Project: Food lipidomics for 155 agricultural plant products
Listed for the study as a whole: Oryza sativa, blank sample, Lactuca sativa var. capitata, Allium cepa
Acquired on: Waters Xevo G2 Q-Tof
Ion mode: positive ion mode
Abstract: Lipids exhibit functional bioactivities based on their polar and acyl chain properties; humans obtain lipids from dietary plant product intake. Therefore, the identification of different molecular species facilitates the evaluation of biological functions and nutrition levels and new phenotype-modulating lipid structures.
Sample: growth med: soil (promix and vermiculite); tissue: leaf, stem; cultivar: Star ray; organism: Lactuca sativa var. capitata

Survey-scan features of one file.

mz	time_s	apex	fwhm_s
1465.981	397	3.6e2	4
885.551	397	3.5e2	7
608.602	397	3.5e2	3
893.553	398	1.4e3	3
567.468	398	6.8e2	4
715.522	398	4.9e2	6
1038.797	398	4.4e2	3
784.557	398	8.7e2	4
690.516	398	8.3e2	5
1445.967	398	6.3e2	5
429.319	398	6.0e2	2
688.494	398	5.3e2	5
948.770	398	4.7e2	3
623.587	398	4.1e2	7
757.540	398	4.0e2	4
883.524	398	4.0e2	4
897.724	398	3.4e2	5
695.475	398	3.3e2	2
587.569	399	1.1e3	2
397.383	399	9.4e2	6
929.607	399	6.0e2	2
593.466	399	5.7e2	2
619.567	399	4.2e2	6
595.574	399	4.0e2	5
710.463	399	3.1e2	4
712.501	399	1.3e3	3
1026.830	399	8.6e2	2
898.736	399	6.3e2	6
627.584	399	6.3e2	8
413.802	399	5.8e2	4
582.474	399	4.8e2	6
628.586	399	4.1e2	9
129.104	399	4.1e2	4
663.648	399	4.0e2	4
884.702	400	1.2e3	2
873.622	400	7.9e2	3
588.576	400	7.4e2	5
425.805	400	4.0e2	3
785.537	400	3.9e2	4
708.682	400	3.4e2	4
808.547	400	7.1e2	6
783.566	400	6.8e2	11
147.928	400	6.4e2	2
650.654	400	4.8e2	4
910.752	400	4.7e2	3
740.685	400	4.6e2	4
688.478	400	7.8e2	4
874.570	400	7.2e2	2
698.641	400	5.1e2	4
757.555	400	4.5e2	1
537.443	400	3.8e2	3
563.538	400	3.5e2	3
884.714	401	1.3e3	10
594.571	401	6.7e2	3
554.434	401	6.6e2	3
947.784	401	4.8e2	4
1024.819	401	4.0e2	4
848.562	401	3.9e2	3
690.497	401	9.2e2	6
713.495	401	6.1e2	6
928.787	401	5.5e2	2
766.621	401	4.8e2	6
188.959	402	5.2e2	8
699.637	402	4.1e2	4
338.345	402	3.6e2	9
1027.839	402	6.2e2	3
171.152	402	4.1e2	4
909.524	402	4.0e2	4
557.489	402	3.0e2	8
850.620	403	1.1e3	3
868.688	403	6.0e2	2
691.507	403	5.3e2	5
907.495	403	3.4e2	4
760.585	403	5.7e2	8
765.615	403	4.8e2	5
785.573	403	3.8e2	9
852.633	403	3.5e2	4
167.035	403	3.5e2	5
1468.921	403	3.1e2	5
756.554	404	8.9e2	7
896.711	404	4.3e2	3
537.510	404	9.6e2	3
171.140	404	6.3e2	4
908.016	404	5.3e2	6
670.632	404	3.8e2	6
874.721	404	3.0e2	5
720.652	405	7.9e2	4
908.536	405	6.2e2	6
580.551	405	3.0e2	6
850.608	405	1.4e3	3
874.741	405	6.2e2	3
845.686	405	3.9e2	5
778.522	405	3.1e2	6
1052.864	406	1.1e3	3
593.481	406	9.3e2	3
149.023	406	8.3e2	6
909.028	406	4.5e2	6
696.622	406	3.5e2	2
869.697	406	3.2e2	4
688.495	407	7.1e2	6
593.464	407	6.6e2	5
575.501	407	5.1e2	4
429.365	407	3.9e2	5
652.525	407	3.1e2	5
708.646	407	7.5e2	4
1445.955	407	5.6e2	6
874.580	407	4.5e2	7
885.743	407	4.2e2	3
910.529	407	4.2e2	3
780.549	407	1.2e3	1
782.553	407	1.0e3	3
594.576	407	6.0e2	8
886.728	407	6.0e2	2
1469.973	407	5.9e2	3
750.611	408	1.2e3	2
149.931	408	8.9e2	5
596.506	408	4.1e2	2
896.701	408	3.7e2	2
552.438	408	1.0e3	3
857.523	408	8.1e2	6
886.756	408	7.1e2	6
1467.022	408	8.4e2	1
857.535	408	5.9e2	2
868.657	408	5.5e2	1
537.443	408	4.4e2	4
599.497	408	4.2e2	3
697.474	408	3.3e2	2
549.529	408	3.2e2	2
894.548	408	1.3e3	22
147.931	408	9.3e2	8
700.660	408	9.0e2	4
594.464	408	5.3e2	3
909.516	408	5.0e2	2
784.541	408	4.0e2	2
706.643	408	4.0e2	4
566.559	408	3.6e2	3
755.537	408	3.5e2	2
391.284	409	1.3e3	16
1464.008	409	1.3e3	5
892.537	409	8.2e2	2
783.588	409	6.5e2	3
855.526	409	6.3e2	3
716.523	409	4.4e2	3
781.570	409	3.6e2	3
581.467	409	1.2e3	8
873.725	409	9.4e2	3
885.570	409	4.2e2	6
912.780	409	3.2e2	2
695.464	409	3.2e2	3
710.480	409	4.6e2	2
575.502	409	4.4e2	3
599.483	409	3.2e2	3
627.562	409	3.1e2	3
665.620	409	3.0e2	3
712.490	410	8.9e2	8
532.408	410	7.1e2	5
1057.784	410	6.5e2	3
886.743	410	6.4e2	2
908.517	410	5.5e2	3
869.673	410	4.5e2	2
709.654	410	3.1e2	6
391.288	410	1.1e3	3
188.958	410	8.9e2	3
544.541	410	5.1e2	4
532.399	410	4.4e2	2
593.565	410	4.3e2	2
409.381	410	7.9e2	2
1078.858	410	5.1e2	4
1448.973	410	4.8e2	5
874.600	410	3.5e2	2
170.131	410	5.9e2	2
784.588	410	5.6e2	2
554.435	411	8.8e2	2
873.710	411	8.0e2	2
595.487	411	7.7e2	7
895.542	411	4.6e2	7
628.573	411	3.2e2	3
553.431	411	1.2e3	2
782.575	411	9.3e2	6
190.957	411	7.5e2	6
537.508	411	5.7e2	5
575.514	411	5.5e2	2
569.430	411	5.4e2	4
907.520	411	5.1e2	6
627.574	411	4.3e2	3
713.495	411	4.0e2	2
1039.771	411	3.9e2	1
149.019	411	5.8e2	1
884.686	411	5.0e2	3
549.531	411	4.6e2	3
895.521	411	4.1e2	3
171.150	411	3.6e2	4
886.708	411	3.5e2	6
1079.858	411	3.3e2	5
582.581	411	3.1e2	2
692.505	411	3.0e2	4
901.021	411	1.1e3	2
900.532	411	6.0e2	3
906.264	411	5.5e2	3
907.248	411	4.8e2	4
